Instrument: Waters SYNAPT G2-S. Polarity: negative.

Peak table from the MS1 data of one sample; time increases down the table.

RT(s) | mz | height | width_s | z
247 | 175.024 | 2.7e3 | 5 | -
247 | 363.103 | 2.5e3 | 5 | 1
247 | 113.024 | 2.3e3 | 5 | -
247 | 242.139 | 2.0e3 | 4 | -
247 | 409.108 | 1.9e3 | 5 | -
247 | 567.172 | 1.3e3 | 4 | -
247 | 321.153 | 1.1e3 | 7 | -
247 | 573.188 | 1.0e3 | 4 | -
247 | 165.092 | 1.0e3 | 4 | -
247 | 477.041 | 7.1e2 | 3 | -
247 | 417.209 | 6.4e2 | 13 | -
247 | 226.030 | 3.9e2 | 17 | -
247 | 323.110 | 3.8e2 | 4 | -
247 | 375.165 | 3.3e2 | 6 | -
247 | 271.114 | 2.8e2 | 8 | -
247 | 510.038 | 2.5e2 | 5 | -
248 | 401.179 | 1.6e3 | 4 | -
248 | 507.142 | 6.8e2 | 5 | -
248 | 259.155 | 5.5e2 | 8 | -
248 | 551.265 | 5.3e2 | 4 | -
248 | 425.178 | 4.5e2 | 5 | -
248 | 431.090 | 4.4e2 | 4 | -
248 | 483.052 | 2.3e2 | 6 | -
249 | 228.123 | 6.3e2 | 9 | -
249 | 241.107 | 5.5e2 | 7 | -
249 | 243.123 | 4.9e2 | 9 | -
249 | 627.128 | 3.9e2 | 26 | -
249 | 415.194 | 3.7e2 | 12 | -
250 | 184.097 | 3.6e3 | 4 | 1
250 | 418.205 | 3.3e3 | 4 | 1
250 | 196.098 | 7.8e2 | 7 | -
250 | 429.208 | 7.6e2 | 6 | 1
250 | 363.074 | 7.4e2 | 15 | -
250 | 281.138 | 4.7e2 | 5 | -
250 | 213.112 | 3.6e2 | 17 | -
250 | 365.194 | 2.6e2 | 8 | -
251 | 174.956 | 9.3e2 | 25 | -
251 | 383.169 | 8.9e2 | 6 | -
251 | 294.136 | 6.7e2 | 15 | -
251 | 186.114 | 6.6e2 | 4 | -
251 | 375.162 | 6.2e2 | 7 | -
251 | 491.079 | 6.1e2 | 6 | -
251 | 691.112 | 5.2e2 | 11 | -
251 | 271.152 | 4.7e2 | 15 | -
251 | 130.966 | 4.5e2 | 25 | -
251 | 267.122 | 3.8e2 | 8 | -
251 | 248.901 | 3.0e2 | 10 | -
251 | 241.053 | 2.6e2 | 17 | -
252 | 266.102 | 2.3e3 | 5 | -
252 | 239.128 | 8.6e2 | 3 | -
252 | 387.191 | 7.0e2 | 4 | -
252 | 519.144 | 4.8e2 | 9 | -
252 | 323.004 | 4.1e2 | 8 | -
252 | 322.010 | 3.8e2 | 7 | -
252 | 463.120 | 3.8e2 | 6 | -
252 | 403.195 | 3.5e2 | 8 | -
253 | 263.127 | 2.5e3 | 5 | 1
253 | 139.076 | 8.0e2 | 5 | -
253 | 587.101 | 7.3e2 | 6 | -
253 | 511.118 | 6.5e2 | 6 | -
253 | 405.210 | 6.1e2 | 5 | -
253 | 201.113 | 4.9e2 | 9 | -
253 | 455.150 | 4.6e2 | 5 | -
253 | 259.027 | 4.5e2 | 17 | -
253 | 289.128 | 4.4e2 | 5 | -
253 | 281.101 | 3.9e2 | 6 | -
253 | 206.027 | 3.3e2 | 6 | -
253 | 272.060 | 3.2e2 | 19 | -
253 | 443.190 | 2.8e2 | 7 | -
253 | 609.079 | 2.6e2 | 7 | -
253 | 529.059 | 2.4e2 | 12 | -
253 | 270.989 | 2.3e2 | 10 | -
253 | 435.220 | 2.3e2 | 10 | -
255 | 351.016 | 1.6e3 | 16 | -
255 | 334.056 | 1.2e3 | 6 | -
255 | 377.178 | 9.5e2 | 5 | -
255 | 129.092 | 5.6e2 | 6 | -
255 | 297.169 | 2.8e2 | 8 | -
255 | 295.128 | 2.4e2 | 12 | -
255 | 253.015 | 2.4e2 | 8 | -
256 | 173.082 | 1.7e3 | 5 | -
256 | 251.128 | 9.3e2 | 6 | -
256 | 314.030 | 3.6e2 | 7 | -
256 | 213.005 | 2.9e2 | 44 | -
256 | 313.091 | 2.4e2 | 5 | -
256 | 481.133 | 2.2e2 | 8 | -
257 | 371.169 | 1.4e3 | 4 | 1
257 | 491.115 | 3.0e2 | 3 | -
257 | 487.112 | 2.8e2 | 5 | -
258 | 194.082 | 3.3e3 | 4 | 1
258 | 184.097 | 2.2e3 | 5 | -
258 | 324.038 | 8.7e2 | 4 | -
258 | 428.190 | 8.3e2 | 5 | -
258 | 391.193 | 7.0e2 | 5 | -
258 | 262.068 | 6.7e2 | 4 | -
258 | 243.123 | 5.2e2 | 5 | -
258 | 411.124 | 4.4e2 | 6 | -
258 | 429.171 | 3.5e2 | 21 | -
258 | 294.005 | 3.5e2 | 4 | -
258 | 509.091 | 3.4e2 | 3 | -
258 | 277.001 | 3.1e2 | 26 | -
258 | 145.931 | 2.8e2 | 26 | -
259 | 359.169 | 1.2e3 | 5 | 1
259 | 268.154 | 1.0e3 | 4 | -
259 | 332.116 | 7.6e2 | 8 | -
259 | 347.169 | 3.9e2 | 6 | -
259 | 254.102 | 3.6e2 | 4 | -
259 | 240.124 | 3.3e2 | 11 | -
259 | 225.112 | 2.6e2 | 8 | -
259 | 345.156 | 2.6e2 | 10 | -
260 | 361.147 | 2.1e3 | 6 | 1
260 | 171.102 | 1.9e3 | 5 | 1
260 | 137.024 | 1.2e3 | 6 | -
260 | 515.138 | 5.8e2 | 5 | -
260 | 186.929 | 3.4e2 | 23 | -
260 | 237.084 | 2.8e2 | 10 | -
260 | 425.086 | 2.6e2 | 14 | -
261 | 453.170 | 3.5e3 | 5 | 1
261 | 505.131 | 3.4e3 | 5 | 1
261 | 254.139 | 2.9e3 | 6 | 1
261 | 771.372 | 1.8e3 | 4 | -
261 | 433.110 | 8.6e2 | 4 | -
261 | 483.150 | 7.7e2 | 5 | -
261 | 153.092 | 7.2e2 | 6 | -
261 | 485.108 | 5.6e2 | 4 | -
261 | 345.153 | 5.4e2 | 10 | -
261 | 691.109 | 3.7e2 | 15 | -
261 | 628.134 | 2.9e2 | 39 | -
261 | 175.504 | 2.8e2 | 29 | -
261 | 381.010 | 2.8e2 | 19 | -
261 | 374.087 | 2.7e2 | 5 | -
261 | 322.129 | 2.6e2 | 12 | -
262 | 387.163 | 1.6e3 | 6 | -
262 | 280.071 | 5.7e2 | 7 | -
262 | 351.092 | 3.1e2 | 6 | -
262 | 343.913 | 2.9e2 | 19 | -
262 | 244.997 | 2.3e2 | 6 | -
263 | 236.082 | 1.4e3 | 10 | -
263 | 243.080 | 1.2e3 | 6 | -
263 | 277.128 | 1.1e3 | 5 | -
263 | 113.024 | 8.6e2 | 6 | -
263 | 465.063 | 8.1e2 | 4 | -
263 | 314.059 | 7.5e2 | 11 | -
263 | 292.114 | 5.5e2 | 6 | -
263 | 443.187 | 4.4e2 | 5 | -
263 | 169.087 | 4.3e2 | 5 | -
263 | 277.165 | 4.2e2 | 6 | -
263 | 527.048 | 3.7e2 | 24 | -
263 | 358.046 | 3.6e2 | 8 | -
263 | 401.034 | 2.4e2 | 8 | -
264 | 385.148 | 1.6e3 | 5 | 1
264 | 199.097 | 1.6e3 | 6 | -
264 | 284.149 | 1.2e3 | 7 | -
264 | 407.190 | 9.3e2 | 5 | -
264 | 155.107 | 9.0e2 | 6 | -
264 | 413.102 | 8.1e2 | 5 | -
264 | 244.155 | 7.1e2 | 5 | -
264 | 309.060 | 5.6e2 | 5 | -
264 | 221.078 | 5.2e2 | 4 | -
264 | 527.043 | 4.0e2 | 34 | -
264 | 193.035 | 4.0e2 | 9 | -
264 | 380.031 | 3.7e2 | 8 | -
264 | 441.174 | 2.5e2 | 18 | -
264 | 393.154 | 2.2e2 | 18 | -
266 | 522.196 | 2.0e3 | 9 | 1
266 | 485.161 | 1.3e3 | 5 | -
266 | 186.114 | 9.9e2 | 5 | -
266 | 327.107 | 9.8e2 | 5 | -
266 | 271.155 | 4.2e2 | 14 | -
266 | 459.091 | 3.7e2 | 5 | -
266 | 200.986 | 3.6e2 | 46 | -
266 | 179.070 | 2.8e2 | 8 | -
266 | 229.060 | 2.7e2 | 5 | -
266 | 477.997 | 2.6e2 | 7 | -
267 | 321.153 | 1.9e3 | 5 | -
267 | 180.912 | 1.0e3 | 24 | -
267 | 529.130 | 7.0e2 | 6 | 1
267 | 306.136 | 6.9e2 | 6 | -
267 | 223.100 | 6.6e2 | 11 | -
267 | 253.048 | 5.4e2 | 7 | 1
267 | 346.132 | 5.3e2 | 20 | -
267 | 245.138 | 3.4e2 | 5 | -
267 | 313.165 | 2.2e2 | 8 | -
268 | 373.184 | 1.2e3 | 8 | -
268 | 223.061 | 1.2e3 | 7 | -
268 | 350.002 | 7.7e2 | 21 | -
268 | 449.103 | 6.0e2 | 4 | -
268 | 263.129 | 4.2e2 | 6 | -
268 | 265.143 | 4.2e2 | 7 | -
268 | 633.286 | 3.1e2 | 5 | -
269 | 254.102 | 1.5e3 | 4 | -
269 | 435.220 | 1.4e3 | 5 | -
269 | 254.856 | 4.2e2 | 9 | -
269 | 261.111 | 4.2e2 | 5 | -
269 | 248.899 | 3.9e2 | 23 | -
269 | 433.204 | 3.4e2 | 14 | -
269 | 111.008 | 2.8e2 | 37 | -
270 | 203.128 | 2.6e3 | 5 | -
270 | 461.200 | 1.5e3 | 4 | -
270 | 373.148 | 1.0e3 | 5 | -
